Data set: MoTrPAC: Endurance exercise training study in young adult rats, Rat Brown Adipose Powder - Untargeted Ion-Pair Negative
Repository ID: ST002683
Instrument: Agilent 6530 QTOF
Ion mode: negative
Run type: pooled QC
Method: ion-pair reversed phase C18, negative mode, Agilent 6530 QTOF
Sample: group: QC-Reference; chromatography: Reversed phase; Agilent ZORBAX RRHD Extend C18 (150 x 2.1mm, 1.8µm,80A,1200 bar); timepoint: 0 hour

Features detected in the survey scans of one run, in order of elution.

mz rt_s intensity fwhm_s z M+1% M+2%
381.009 275 6.0e3 73 1 18 -
511.952 275 4.3e3 71 - - -
516.954 276 4.4e3 15 - - -
558.962 276 2.0e3 9 - - -
593.941 276 1.9e3 13 - - -
556.970 277 4.0e3 17 - - -
463.012 277 3.2e3 26 - - -
611.925 277 2.7e3 70 - - -
552.885 277 2.2e3 29 - - -
450.920 278 2.0e3 5 - - -
631.957 278 1.9e3 52 - - -
448.920 279 2.1e3 4 - - -
607.906 279 2.1e3 13 - - -
504.937 279 1.9e3 17 - - -
694.912 279 1.8e3 7 - - -
966.001 280 3.8e3 7 - - -
456.996 280 3.8e3 52 - - -
955.971 280 3.0e3 6 - - -
638.973 280 2.0e3 49 - - -
522.034 282 2.2e3 8 - - -
604.042 282 1.9e3 11 - - -
410.081 282 1.9e3 8 - - -
303.989 282 1.9e3 8 - - -
337.026 283 6.4e3 8 - - -
173.102 283 3.9e3 6 - - -
486.067 283 3.5e3 10 - - -
442.083 283 3.2e3 5 - - -
331.091 283 3.1e3 9 - - -
501.028 283 3.0e3 9 - - -
527.094 283 2.7e3 4 - - -
342.030 283 2.5e3 6 - - -
436.149 283 2.5e3 5 - - -
173.962 283 2.5e3 6 - - -
518.151 283 2.5e3 4 - - -
413.095 283 2.5e3 10 - - -
445.091 283 2.4e3 6 - - -
424.033 283 2.4e3 7 - - -
480.050 283 2.2e3 10 - - -
337.927 283 2.2e3 10 - - -
346.056 283 2.0e3 9 - - -
280.015 283 1.9e3 7 - - -
246.075 284 7.5e3 8 - - -
404.064 284 6.4e3 9 - - -
351.132 284 5.2e3 6 - - -
422.037 284 5.2e3 8 - - -
340.034 284 5.0e3 9 - - -
427.119 284 4.1e3 6 - - -
504.039 284 4.0e3 7 - - -
419.029 284 3.5e3 9 1 39 -
509.120 284 3.4e3 6 - - -
394.953 284 2.9e3 7 - - -
580.023 284 2.9e3 12 - - -
338.031 284 2.7e3 8 - - -
500.004 284 2.5e3 6 - - -
103.920 284 2.4e3 8 - - -
552.975 284 2.4e3 7 - - -
451.113 284 2.3e3 5 - - -
255.105 284 2.3e3 8 - - -
446.054 284 2.2e3 9 - - -
372.993 284 2.1e3 9 - - -
360.163 284 1.9e3 5 - - -
506.034 284 1.9e3 6 - - -
498.022 285 2.8e3 11 - - -
537.001 285 2.5e3 8 - - -
586.043 285 2.1e3 10 - - -
603.078 285 1.9e3 5 - - -
377.938 285 1.9e3 10 - - -
634.974 285 1.8e3 5 - - -
580.028 286 2.3e3 9 - - -
482.989 286 2.1e3 22 - - -
379.975 287 2.3e3 12 - - -
494.938 288 2.1e3 19 - - -
412.933 291 3.3e3 52 - - -
244.014 292 2.8e3 10 - - -
400.998 294 2.3e3 8 - - -
326.016 295 2.1e3 8 - - -
598.957 298 3.0e3 51 - - -
492.945 299 3.0e3 40 - - -
616.931 299 2.0e3 18 - - -
363.921 300 2.1e3 64 - - -
505.933 300 2.0e3 44 - - -
428.026 301 3.6e3 14 - - -
494.935 301 2.7e3 34 - - -
450.919 301 2.4e3 15 - - -
565.892 301 2.1e3 30 - - -
436.953 301 2.1e3 7 - - -
605.037 302 5.1e3 9 1 34 -
159.940 302 4.2e3 23 - - -
569.103 302 3.2e3 11 - - -
491.964 302 3.0e3 56 - - -
532.924 302 2.5e3 43 - - -
527.916 302 2.1e3 18 - - -
534.928 303 2.9e3 32 - - -
607.903 303 1.9e3 61 - - -
687.912 304 2.2e3 26 - - -
286.060 304 2.0e3 11 - - -
627.016 305 2.0e3 10 - - -
445.815 306 2.1e3 41 - - -
489.903 306 1.9e3 13 - - -
476.963 308 2.7e3 47 - - -
